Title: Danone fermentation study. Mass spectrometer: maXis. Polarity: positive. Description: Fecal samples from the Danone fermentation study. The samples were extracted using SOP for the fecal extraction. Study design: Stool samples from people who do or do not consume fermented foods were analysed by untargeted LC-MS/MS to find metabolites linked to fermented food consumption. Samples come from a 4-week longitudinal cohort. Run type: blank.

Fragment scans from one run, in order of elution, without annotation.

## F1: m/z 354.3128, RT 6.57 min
# HIGH, over 25%
124.0815 184.9696 211.2686 240.2330 274.9044 300.2068 319.2856 329.1025 329.2116 329.3822 331.3041 332.9961 338.3499 349.3125

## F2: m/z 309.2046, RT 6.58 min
# HIGH, over 25%
309.2032
# LOW, up to 5%
111.1147 121.0310 181.0668 181.1650 209.0318 213.1293 239.1569 268.1492 277.1291 291.1562 293.2414 303.1824 307.2037

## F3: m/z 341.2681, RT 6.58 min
# HIGH, over 25%
105.0322 163.0775 341.2638
# MID, 5 to 25%
164.0749 268.0497 283.2758 299.1581 339.0613 339.1192
# LOW, up to 5%
88.0495 149.1277 163.0531 191.1713 339.2946

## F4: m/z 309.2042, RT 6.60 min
# HIGH, over 25%
309.2032
# LOW, up to 5%
107.0680 136.9324 146.1085 151.1497 153.0060 157.0961 204.1053 221.1333 223.2447 224.9663 244.8724 251.1105 307.1915

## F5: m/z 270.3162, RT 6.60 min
# HIGH, over 25%
270.3138
# MID, 5 to 25%
83.0838 95.0836 109.0675 132.9897 155.1432 172.9123 206.8623 219.2054 223.2085 226.9311 243.0715 264.8517 266.8780

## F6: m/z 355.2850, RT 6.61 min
# HIGH, over 25%
355.2821
# MID, 5 to 25%
75.0251 81.0684 117.0731 121.0198 163.0766 223.0539 229.0772 250.9651 292.8437 328.2803 331.3019 332.3177 333.3027

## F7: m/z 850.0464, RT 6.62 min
# HIGH, over 25%
808.0044
# MID, 5 to 25%
245.9425 248.9285 328.9646 543.9702 563.9750 675.9767 809.0151 850.0439
# LOW, up to 5%
164.9591 246.9169 247.9351 543.9131 809.0782

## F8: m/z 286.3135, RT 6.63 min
# HIGH, over 25%
99.1156 103.0753 111.1168 122.9864 123.1144 142.9476 175.1129 209.1337 245.1727 250.0256 258.2782 267.1993 281.9026 284.3330

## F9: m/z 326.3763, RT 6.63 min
# HIGH, over 25%
82.9548 95.0175 109.0976 117.0913 137.0087 149.0527 198.8873 200.9328 205.0813 212.0112 229.1053 260.8683 271.2109 324.1919

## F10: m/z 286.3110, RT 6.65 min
# HIGH, over 25%
286.3104
# MID, 5 to 25%
96.0871 115.0330 129.0097 136.9305 149.1279 219.2117 228.2278 229.1196 267.1965 268.2795 284.3320
# LOW, up to 5%
191.1832 227.1617

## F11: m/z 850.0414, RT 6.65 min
# HIGH, over 25%
808.0034
# MID, 5 to 25%
157.0651 245.9376 339.9413 543.9616 655.9748 675.9869 809.0023 850.0446
# LOW, up to 5%
319.9285 471.9593 563.9508 694.0073 807.8944

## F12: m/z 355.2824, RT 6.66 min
# HIGH, over 25%
355.2805
# MID, 5 to 25%
97.1034 117.0713 123.1171 124.0798 131.0892 222.0538 254.9473 302.3137 331.2996 335.1931
# LOW, up to 5%
312.2548

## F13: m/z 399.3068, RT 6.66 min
# HIGH, over 25%
399.3032
# MID, 5 to 25%
158.9188 173.7921 174.1753 222.1077 294.8889 296.1651 300.8850 311.2926 337.1049 352.8253 357.1504 383.3401 397.2811

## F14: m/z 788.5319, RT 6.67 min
# HIGH, over 25%
87.0443 788.5361
# MID, 5 to 25%
145.0871 175.1452 184.0697 203.1290 261.1753 487.2609 562.9481 603.7840 720.4113 731.0886 747.4969 785.5839

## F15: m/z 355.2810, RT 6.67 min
# HIGH, over 25%
355.2839
# MID, 5 to 25%
95.0824 117.0712 139.0768 148.0898 152.0791 174.8793 222.0583 293.9736 313.2943 331.3011 332.3116 333.3113 338.3476

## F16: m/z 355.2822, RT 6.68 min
# HIGH, over 25%
355.2831
# MID, 5 to 25%
331.3028 332.3088
# LOW, up to 5%
100.0807 111.1151 117.0732 149.1032 163.1272 177.0968 302.0523 313.3049 324.3250 331.2760 333.6984

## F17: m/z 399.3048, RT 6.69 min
# HIGH, over 25%
399.3091
# MID, 5 to 25%
85.0998 157.0146 203.9877 264.2720 265.2528 290.8583 301.1418 310.2565 312.3076 359.1990 373.2683 388.0191 397.3373

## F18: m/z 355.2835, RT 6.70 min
# HIGH, over 25%
355.2837
# MID, 5 to 25%
331.3047
# LOW, up to 5%
136.1162 142.9488 149.0997 230.1122 240.0695 266.2187 283.0327 314.2932 315.1910 332.0491 332.3086 333.3050

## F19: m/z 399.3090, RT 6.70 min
# HIGH, over 25%
399.3108
# MID, 5 to 25%
121.0782 129.0162 257.0811 311.2907
# LOW, up to 5%
99.0368 157.0170 166.9908 171.0067 214.0462 297.3024 330.0030 378.8653 397.3078

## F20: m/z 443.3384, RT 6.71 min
# HIGH, over 25%
443.3370
# MID, 5 to 25%
80.9496 97.0963 101.0697 113.0593 115.0752 142.9449 215.0243 270.9882 279.2088 315.2612 330.3909 370.2429 441.3715

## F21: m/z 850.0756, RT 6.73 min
# HIGH, over 25%
808.0006
# MID, 5 to 25%
563.9635 675.9839 809.0123
# LOW, up to 5%
162.9732 185.9485 236.9610 246.9266 299.9251 543.9661

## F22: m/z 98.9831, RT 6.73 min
# HIGH, over 25%
98.9841
# MID, 5 to 25%
99.0445 99.0946
# LOW, up to 5%
98.0940

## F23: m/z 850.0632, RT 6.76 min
# HIGH, over 25%
808.0001
# MID, 5 to 25%
291.9344 299.9228 317.9429 359.9379 563.9595 675.9924 760.9378 807.8962 808.9960 810.0170
# LOW, up to 5%
234.9650 245.9352 583.9690

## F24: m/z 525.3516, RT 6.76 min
# HIGH, over 25%
522.6014 523.5995 525.3570
# MID, 5 to 25%
83.0473 117.0905 171.9472 175.1353 183.2079 261.1083 475.5781 517.7079 522.6565 522.7720 523.4905

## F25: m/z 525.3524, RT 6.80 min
# HIGH, over 25%
522.5992 523.6102 525.3553
# MID, 5 to 25%
171.1727 299.8510 327.1970 332.8855 377.1695 406.8133 427.8626 428.4138 523.4200 523.4589 523.5601

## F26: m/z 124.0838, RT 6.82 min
# HIGH, over 25%
79.0520 81.0680 92.9474 95.0479

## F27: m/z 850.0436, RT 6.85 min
# HIGH, over 25%
808.0046 808.9955 850.0516
# MID, 5 to 25%
87.0432 563.9749 807.9318 846.5750 847.5751
# LOW, up to 5%
234.9690 245.9350 451.9527 675.9866 676.9870 810.0049

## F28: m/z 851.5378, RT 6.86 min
# HIGH, over 25%
808.0027 808.9964 851.5350
# MID, 5 to 25%
245.9342 543.9726 675.9780
# LOW, up to 5%
87.0453 246.9219 377.2619 431.9420 443.3576 563.9656 583.9704 655.9662

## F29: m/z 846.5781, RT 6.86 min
# HIGH, over 25%
807.9966
# MID, 5 to 25%
87.0424 675.9738 809.0166 846.5807
# LOW, up to 5%
245.9300 395.3513 537.0565 563.9634 747.4540 805.5233 807.9205 808.2531 844.5664

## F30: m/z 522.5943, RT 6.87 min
# HIGH, over 25%
522.6003
# MID, 5 to 25%
174.9818 215.1401 234.1841 245.9450 310.1470 348.9461 356.8391 442.5060 447.6536 461.5112 479.3591 487.1765 503.0635

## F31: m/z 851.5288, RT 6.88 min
# HIGH, over 25%
808.0004 851.5322
# MID, 5 to 25%
87.0427 248.9164 675.9670 805.5247 807.9178 809.0085 847.5981 848.5831
# LOW, up to 5%
543.9587 563.9674 655.9732 809.9938

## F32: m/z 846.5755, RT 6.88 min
# HIGH, over 25%
807.9997
# MID, 5 to 25%
236.9639 245.9356 543.9690 675.9866 694.0052 696.0143 806.5517 809.0013 846.5853
# LOW, up to 5%
87.0433 203.1305 204.0746 583.9847

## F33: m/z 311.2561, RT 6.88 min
# HIGH, over 25%
311.2562
# MID, 5 to 25%
150.0293 211.1418 263.1756 270.9933 291.2027 295.2935 309.1878
# LOW, up to 5%
149.0605 185.0045 222.9493 279.2342 299.0399 309.3263

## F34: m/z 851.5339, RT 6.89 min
# HIGH, over 25%
808.0001 851.5354
# MID, 5 to 25%
319.9357 543.9550 675.9907 809.0003 847.5904
# LOW, up to 5%
299.9283 523.9559 655.9875 676.9995 693.9756 848.6044 849.9823

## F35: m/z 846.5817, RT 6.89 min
# HIGH, over 25%
808.0030 846.5836
# MID, 5 to 25%
87.0437 299.1145 320.9357 380.0208 543.9601 563.9701 675.9906 805.5212 806.5256 809.0043
# LOW, up to 5%
183.9530 245.9409

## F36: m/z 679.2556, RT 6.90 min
# HIGH, over 25%
337.1047 365.1353
# MID, 5 to 25%
338.1087 340.1116 366.1377 597.9441 676.4205 677.4385
# LOW, up to 5%
203.9641 243.0082 243.1004 297.9330 440.7869 580.1532

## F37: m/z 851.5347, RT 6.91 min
# HIGH, over 25%
808.0010 851.5334
# MID, 5 to 25%
245.9392 319.9343 583.9671 693.9858 805.5291 809.0001 810.0129 847.5669
# LOW, up to 5%
236.9653 248.9163 359.9535 831.1242

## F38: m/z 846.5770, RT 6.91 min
# HIGH, over 25%
808.0004
# MID, 5 to 25%
87.0440 161.0302 245.9395 317.9409 329.9836 451.9527 655.9792 807.8626 809.0027 846.5683
# LOW, up to 5%
145.0915 175.9925 807.9141

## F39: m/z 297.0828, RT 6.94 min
# HIGH, over 25%
173.1371 209.0058 225.0422 233.2314 266.9962 281.0511 282.9353 283.0307 284.0331 295.1897
# MID, 5 to 25%
113.0600 192.9205 202.1259 255.0325

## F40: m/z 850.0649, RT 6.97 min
# HIGH, over 25%
808.0008
# MID, 5 to 25%
245.9339 451.9521 563.9667 583.9741 675.9856 809.0009
# LOW, up to 5%
246.9213 272.2755 319.9285 543.9577 695.9800 765.8643 846.5638

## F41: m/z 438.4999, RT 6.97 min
# HIGH, over 25%
438.5051
# MID, 5 to 25%
82.0044 125.1304 142.9473 171.0168 174.1428 177.1607 180.9856 203.1814 222.8204 246.0575 258.0065 258.8099 436.2829

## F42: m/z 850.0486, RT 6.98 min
# HIGH, over 25%
808.0017 850.0475
# MID, 5 to 25%
175.9902 229.9473 319.9323 563.9509 655.9868 675.9744 677.9831 806.5381 807.9269 809.0043 810.0158 846.5911

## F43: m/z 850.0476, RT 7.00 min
# HIGH, over 25%
808.0006
# MID, 5 to 25%
563.9652 675.9785 809.0060 850.0446
# LOW, up to 5%
140.0002 543.9591 635.9836 693.9980 807.5704 807.8401 807.8939 846.5905

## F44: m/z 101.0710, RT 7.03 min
# HIGH, over 25%
101.0701
# MID, 5 to 25%
98.0058

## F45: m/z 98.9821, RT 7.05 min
# HIGH, over 25%
98.9847
# MID, 5 to 25%
96.0062 97.0070

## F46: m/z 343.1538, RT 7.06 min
# HIGH, over 25%
105.0316 163.0734
# MID, 5 to 25%
164.0789 240.2372 251.1028 271.1349 341.2713
# LOW, up to 5%
100.0076 132.0703 175.1285 282.0334 283.1299 300.8936 324.1182

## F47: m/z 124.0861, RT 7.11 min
# HIGH, over 25%
124.0850
# MID, 5 to 25%
109.9417
# LOW, up to 5%
107.0631

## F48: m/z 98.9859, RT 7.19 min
# HIGH, over 25%
98.9837
# MID, 5 to 25%
80.9711

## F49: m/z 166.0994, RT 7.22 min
# HIGH, over 25%
124.0877 166.0993
# MID, 5 to 25%
85.0494 125.0724 125.8924 150.0669 155.9720

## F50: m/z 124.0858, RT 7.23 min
# HIGH, over 25%
124.0873
# MID, 5 to 25%
115.9629
# LOW, up to 5%
83.0567 113.9638

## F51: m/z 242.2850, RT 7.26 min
# HIGH, over 25%
242.2837
# LOW, up to 5%
85.0989 93.0696 111.1195 142.9481 170.9964 209.1562 214.9676

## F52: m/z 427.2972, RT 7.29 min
# HIGH, over 25%
425.2159
# MID, 5 to 25%
311.2922 365.1792 425.2874
# LOW, up to 5%
137.9852 158.9943 211.0211 274.1923 320.3059 324.3268 327.1484 365.1002 407.0491 412.3608

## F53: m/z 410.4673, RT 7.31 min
# HIGH, over 25%
97.0970 102.0682 154.1336 158.9878 171.1373 212.2356 265.1029 276.8344 295.1332 313.0663 366.7448 377.3112 391.3292 408.2842

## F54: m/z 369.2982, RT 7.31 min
# HIGH, over 25%
369.2964
# MID, 5 to 25%
129.0542 176.1575 193.1623 268.2763 308.3186 309.1571 326.0153 327.0551 359.7847 367.1292 367.1636 367.3370
# LOW, up to 5%
244.1024

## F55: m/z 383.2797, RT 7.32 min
# HIGH, over 25%
383.2786
# MID, 5 to 25%
261.1828 281.1725
# LOW, up to 5%
190.1281 228.8731 241.0912 284.8852 333.1519 351.2090 366.2989 366.3751 366.8304 367.3967 370.1833

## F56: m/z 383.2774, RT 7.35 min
# HIGH, over 25%
383.2767
# MID, 5 to 25%
115.1161 142.9500 145.0876 237.2560 262.9136 346.3273 351.2944 381.1366 381.3287
# LOW, up to 5%
109.1016 187.1435 213.0562 324.3259

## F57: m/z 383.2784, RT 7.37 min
# HIGH, over 25%
383.2757
# MID, 5 to 25%
242.1788 316.8764 381.1372
# LOW, up to 5%
87.0431 118.9201 150.0709 239.0860 254.7284 255.1543 313.2247 324.3309 342.0596 349.2007

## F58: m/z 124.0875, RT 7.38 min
# HIGH, over 25%
124.0865
# MID, 5 to 25%
83.0590
# LOW, up to 5%
102.9424 112.0419 116.9747

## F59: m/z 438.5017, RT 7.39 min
# HIGH, over 25%
438.5040
# MID, 5 to 25%
163.0745
# LOW, up to 5%
109.1000 124.9336 183.0627 225.1182 325.0073 330.7815 352.9142 362.1215 371.1158 385.8717 389.9763 436.4959

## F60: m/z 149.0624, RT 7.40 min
# HIGH, over 25%
149.0593
# MID, 5 to 25%
105.0337
# LOW, up to 5%
74.9241 77.0360 91.0539 124.9691

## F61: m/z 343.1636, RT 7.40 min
# HIGH, over 25%
163.0743
# MID, 5 to 25%
92.0562 105.0362 106.0353 107.0844 123.1147 163.0478 164.0787 205.1950 240.2325 241.1966 324.2375 341.2274 341.3990

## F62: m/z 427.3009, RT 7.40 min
# HIGH, over 25%
425.2159 427.3035
# MID, 5 to 25%
121.0278 123.1174 140.9569 193.0818 244.8650 324.3273 357.9605 365.2002 378.1108 391.0012 411.2776 425.2916

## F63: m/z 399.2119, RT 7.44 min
# HIGH, over 25%
399.2110
# MID, 5 to 25%
117.0952 337.1100
# LOW, up to 5%
100.0774 129.0191 157.1371 163.0023 215.9713 258.9536 268.1255 288.8988 299.1639 311.2885 381.1900

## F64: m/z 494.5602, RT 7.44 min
# HIGH, over 25%
494.5653
# MID, 5 to 25%
142.9331 167.1024 222.8923 282.2788 295.9739 324.9611 428.7881 447.1562 479.3994
# LOW, up to 5%
81.0695 125.0612 252.0491 256.2679

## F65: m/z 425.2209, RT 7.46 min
# HIGH, over 25%
119.0802 133.0834 144.9590 180.9921 195.1172 281.1394 356.2388 365.1029 365.1852 369.1567 423.2311
# MID, 5 to 25%
290.1334 367.1911 423.1404

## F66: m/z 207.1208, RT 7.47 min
# HIGH, over 25%
148.0872 165.1137 207.1244
# MID, 5 to 25%
125.0907 149.0917 150.0646 165.0881 166.0961 167.0964 179.1057
# LOW, up to 5%
119.1077 166.1200

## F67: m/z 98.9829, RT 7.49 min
# HIGH, over 25%
98.9838
# MID, 5 to 25%
80.9724 97.0101
# LOW, up to 5%
88.0041

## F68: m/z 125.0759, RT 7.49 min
# HIGH, over 25%
83.0580 84.9580 92.9471 96.0425 102.9544 108.0653 116.9770

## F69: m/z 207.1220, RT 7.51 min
# HIGH, over 25%
148.0872 165.1124 207.1233
# MID, 5 to 25%
83.0615 150.0697 166.1012 167.0992
# LOW, up to 5%
133.9268 148.0637

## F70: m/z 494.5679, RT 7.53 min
# HIGH, over 25%
494.5743
# MID, 5 to 25%
153.1074 172.9164 196.9611 200.9414 213.9394 307.1093 358.8455 425.2273 434.9006 447.1502 457.9930 492.2584
# LOW, up to 5%
492.4875

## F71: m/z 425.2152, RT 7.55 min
# HIGH, over 25%
425.2149
# LOW, up to 5%
93.0075 166.0977 178.9786 180.9857 189.1607 215.1432 281.1467 332.2198 369.1572 381.7603 383.2095 407.3349 423.1916

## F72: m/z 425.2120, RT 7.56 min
# HIGH, over 25%
425.2150
# MID, 5 to 25%
259.9765 313.2106
# LOW, up to 5%
121.0329 180.9944 325.1968 326.9720 331.2210 343.1485 364.1837 365.1942 380.7898 382.9110 422.3172

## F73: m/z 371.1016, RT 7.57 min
# HIGH, over 25%
285.0136 355.0728
# MID, 5 to 25%
91.0557 219.0574 267.0012 283.0383 284.2720 299.0662 320.2319 354.3164 355.0369 356.0746 357.0546 369.1920

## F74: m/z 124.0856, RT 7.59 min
# HIGH, over 25%
124.0869
# MID, 5 to 25%
82.0644 84.0392 116.9646
# LOW, up to 5%
115.9526

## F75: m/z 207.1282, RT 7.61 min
# HIGH, over 25%
165.1157 166.0984 207.1255
# MID, 5 to 25%
83.0581 83.0824 95.0825 107.0846 124.0914 148.0884 149.0904 166.1212 167.0902 176.0558 195.1018

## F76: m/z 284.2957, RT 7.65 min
# HIGH, over 25%
284.2963
# LOW, up to 5%
89.0596 97.0929 109.0924 115.9649 116.9697 141.1236 171.0150 183.1284 212.0456 213.9389 221.1969 261.9021 265.2546

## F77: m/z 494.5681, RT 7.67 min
# HIGH, over 25%
494.5654
# MID, 5 to 25%
177.1054
# LOW, up to 5%
99.0440 99.0708 117.0872 164.9263 175.1095 175.1310 212.1370 269.3044 288.8621 291.2203 394.8214 492.3553

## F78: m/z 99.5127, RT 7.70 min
# HIGH, over 25%
76.0426 80.9674 97.0108 98.0060

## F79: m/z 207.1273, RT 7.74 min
# HIGH, over 25%
165.1145
# MID, 5 to 25%
83.0618 84.0425 124.0894 148.0810 165.0935 166.0927 166.1177 167.1054

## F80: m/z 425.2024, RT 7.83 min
# HIGH, over 25%
117.0918 119.0807 164.9371 166.1153 197.0764 242.2838 281.1336 323.3092 333.3003 365.3354 366.3532 367.1893 408.3922 409.3953

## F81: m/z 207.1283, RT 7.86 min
# HIGH, over 25%
165.1143
# MID, 5 to 25%
83.0623 84.0456 88.0894 124.0866 148.0900 149.0821 150.0651 166.0962 166.1137 167.0959 190.1021
# LOW, up to 5%
175.0079

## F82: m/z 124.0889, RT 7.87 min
# HIGH, over 25%
124.0863
# LOW, up to 5%
83.0622 115.9608 116.9734

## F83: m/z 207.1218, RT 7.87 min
# HIGH, over 25%
148.0848 165.1151 207.1252
# MID, 5 to 25%
124.0846 150.0640 166.0968
# LOW, up to 5%
125.0690 149.0701 187.0653 188.0874

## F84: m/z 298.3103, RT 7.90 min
# HIGH, over 25%
298.3123
# MID, 5 to 25%
85.1038 119.0851 123.0800 141.1290 162.9033 184.8938 197.1169 223.2099 251.8965 252.8741 255.1691 256.9200 268.1534

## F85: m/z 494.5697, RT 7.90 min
# HIGH, over 25%
494.5648
# LOW, up to 5%
82.9445 115.0734 164.9360 191.1236 200.1315 227.1019 266.8439 326.0870 333.1824 409.8014 443.8848 489.0549 492.5453

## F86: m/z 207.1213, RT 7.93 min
# HIGH, over 25%
165.1133 207.1245
# MID, 5 to 25%
124.0820 148.0871 166.0950
# LOW, up to 5%
83.0599 125.0798 133.0738 150.0714 165.8956 166.1190 189.1002

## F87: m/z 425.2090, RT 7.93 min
# HIGH, over 25%
425.2147
# MID, 5 to 25%
113.0599 180.9903 192.1019 223.1214 282.1380 365.1778 385.2371
# LOW, up to 5%
200.9286 209.1987 230.9613 268.1570 270.3031 393.2268

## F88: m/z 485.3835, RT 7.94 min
# HIGH, over 25%
485.3807
# MID, 5 to 25%
101.0692 117.9766 133.0845 172.0680 177.1140 210.1252 229.0430 284.8837 308.9635 353.2274 421.2161 468.3487 483.3040

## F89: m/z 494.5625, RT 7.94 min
# HIGH, over 25%
157.1066 173.0096 213.2421 235.1292 240.2737 246.9892 247.1293 337.1111 341.3203 396.3378 425.2260 484.9380 492.3382 492.5492

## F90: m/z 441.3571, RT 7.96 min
# HIGH, over 25%
438.5016 439.5057 441.3562
# MID, 5 to 25%
84.0882 87.0471 96.0918 112.0746 149.0352 154.1666 164.9300 394.7313 407.0569 438.4106 439.3352

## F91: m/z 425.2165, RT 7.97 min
# HIGH, over 25%
425.2110
# MID, 5 to 25%
134.1040 200.8552 294.1248 309.1219 394.3114 394.8535 423.1978
# LOW, up to 5%
111.1185 112.0837 115.1069 157.0124 315.1252 395.2262
